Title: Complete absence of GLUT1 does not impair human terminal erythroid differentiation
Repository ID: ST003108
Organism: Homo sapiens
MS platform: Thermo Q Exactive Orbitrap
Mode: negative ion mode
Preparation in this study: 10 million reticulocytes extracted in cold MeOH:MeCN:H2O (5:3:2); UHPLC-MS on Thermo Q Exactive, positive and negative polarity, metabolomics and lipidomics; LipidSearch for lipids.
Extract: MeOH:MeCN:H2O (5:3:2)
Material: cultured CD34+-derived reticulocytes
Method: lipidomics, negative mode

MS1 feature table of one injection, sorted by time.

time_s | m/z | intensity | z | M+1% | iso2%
286 | 201.892 | 2.6e4 | - | - | -
286 | 1137.952 | 2.3e4 | 3 | 165 | -
286 | 1366.147 | 2.1e4 | - | - | -
286 | 161.099 | 1.9e4 | - | - | -
286 | 354.852 | 1.8e4 | - | - | -
286 | 178.944 | 1.6e4 | - | - | -
286 | 1028.160 | 1.4e4 | - | - | -
287 | 159.978 | 6.1e4 | - | - | -
287 | 226.994 | 5.4e4 | - | - | -
287 | 1386.938 | 1.5e4 | - | - | -
287 | 272.884 | 1.5e4 | - | - | -
287 | 189.040 | 9.6e3 | - | - | -
287 | 196.901 | 1.4e5 | - | - | -
287 | 159.065 | 3.7e4 | - | - | -
287 | 482.255 | 1.9e4 | - | - | -
287 | 1386.689 | 1.7e4 | - | - | -
287 | 245.067 | 1.2e4 | - | - | -
287 | 189.076 | 1.2e4 | - | - | -
287 | 158.969 | 1.1e4 | - | - | -
287 | 357.229 | 8.3e3 | - | - | -
288 | 231.087 | 1.0e5 | 1 | 12 | -
288 | 277.875 | 4.8e4 | - | - | -
288 | 213.077 | 3.2e4 | - | - | -
288 | 145.050 | 3.1e4 | - | - | -
288 | 131.034 | 3.1e4 | - | - | -
288 | 273.098 | 2.5e4 | - | - | -
288 | 263.035 | 2.5e4 | - | - | -
288 | 197.901 | 1.9e4 | - | - | -
288 | 387.956 | 1.9e4 | - | - | -
288 | 261.098 | 1.7e4 | - | - | -
288 | 275.114 | 1.3e4 | - | - | -
288 | 144.044 | 1.3e4 | - | - | -
288 | 273.171 | 1.3e4 | - | - | -
288 | 269.140 | 1.2e4 | - | - | -
288 | 1387.190 | 1.1e4 | - | - | -
288 | 331.996 | 1.0e4 | - | - | -
288 | 169.050 | 9.6e3 | - | - | -
288 | 378.242 | 1.2e5 | 1 | 23 | -
288 | 380.258 | 3.9e4 | - | - | -
288 | 201.076 | 3.3e4 | - | - | -
288 | 278.871 | 3.3e4 | - | - | -
288 | 263.072 | 2.6e4 | - | - | -
288 | 376.226 | 2.4e4 | - | - | -
288 | 247.082 | 2.2e4 | - | - | -
288 | 221.061 | 2.0e4 | - | - | -
288 | 229.072 | 1.7e4 | - | - | -
288 | 217.901 | 1.6e4 | - | - | -
288 | 812.538 | 1.5e4 | - | - | -
288 | 185.045 | 1.4e4 | - | - | -
288 | 303.109 | 1.2e4 | - | - | -
288 | 164.888 | 1.2e4 | - | - | -
288 | 461.116 | 1.2e4 | - | - | -
288 | 303.145 | 1.1e4 | - | - | -
288 | 221.024 | 1.1e5 | - | - | -
288 | 141.019 | 2.2e4 | - | - | -
288 | 329.021 | 1.8e4 | - | - | -
288 | 260.166 | 1.2e4 | - | - | -
288 | 182.950 | 1.1e4 | - | - | -
288 | 1086.129 | 9.6e3 | - | - | -
288 | 239.165 | 9.5e3 | - | - | -
289 | 282.252 | 3.1e4 | - | - | -
289 | 834.530 | 3.0e4 | 1 | 53 | -
289 | 247.017 | 2.0e4 | - | - | -
289 | 836.544 | 1.8e4 | - | - | -
289 | 411.024 | 1.5e4 | - | - | -
289 | 255.245 | 1.1e4 | - | - | -
289 | 215.056 | 1.1e4 | - | - | -
289 | 291.197 | 9.3e3 | - | - | -
289 | 229.181 | 8.7e3 | - | - | -
289 | 143.034 | 8.1e3 | - | - | -
289 | 179.013 | 3.2e4 | - | - | -
289 | 328.985 | 3.0e4 | - | - | -
289 | 410.988 | 2.2e4 | - | - | -
289 | 808.514 | 1.4e4 | - | - | -
289 | 255.160 | 1.2e4 | - | - | -
289 | 175.060 | 1.2e4 | - | - | -
289 | 254.221 | 1.2e4 | - | - | -
289 | 277.169 | 1.1e4 | - | - | -
289 | 166.022 | 1.1e4 | - | - | -
289 | 492.991 | 9.1e3 | - | - | -
290 | 810.530 | 8.0e4 | 1 | 56 | -
290 | 246.981 | 4.0e4 | - | - | -
290 | 340.941 | 2.2e4 | - | - | -
290 | 331.959 | 1.8e4 | - | - | -
290 | 352.946 | 1.5e4 | - | - | -
290 | 270.943 | 1.4e4 | - | - | -
290 | 217.071 | 1.3e4 | - | - | -
290 | 286.974 | 1.2e4 | - | - | -
290 | 255.222 | 1.2e4 | - | - | -
290 | 222.841 | 1.0e4 | - | - | -
290 | 267.160 | 8.6e3 | - | - | -
290 | 237.149 | 9.3e3 | - | - | -
290 | 311.223 | 8.0e3 | - | - | -
290 | 213.571 | 6.9e3 | - | - | -
290 | 289.948 | 1.1e4 | - | - | -
290 | 277.145 | 9.2e3 | - | - | -
290 | 818.159 | 8.5e3 | - | - | -
290 | 204.970 | 8.3e3 | - | - | -
291 | 877.142 | 8.0e3 | - | - | -
291 | 364.961 | 1.2e4 | - | - | -
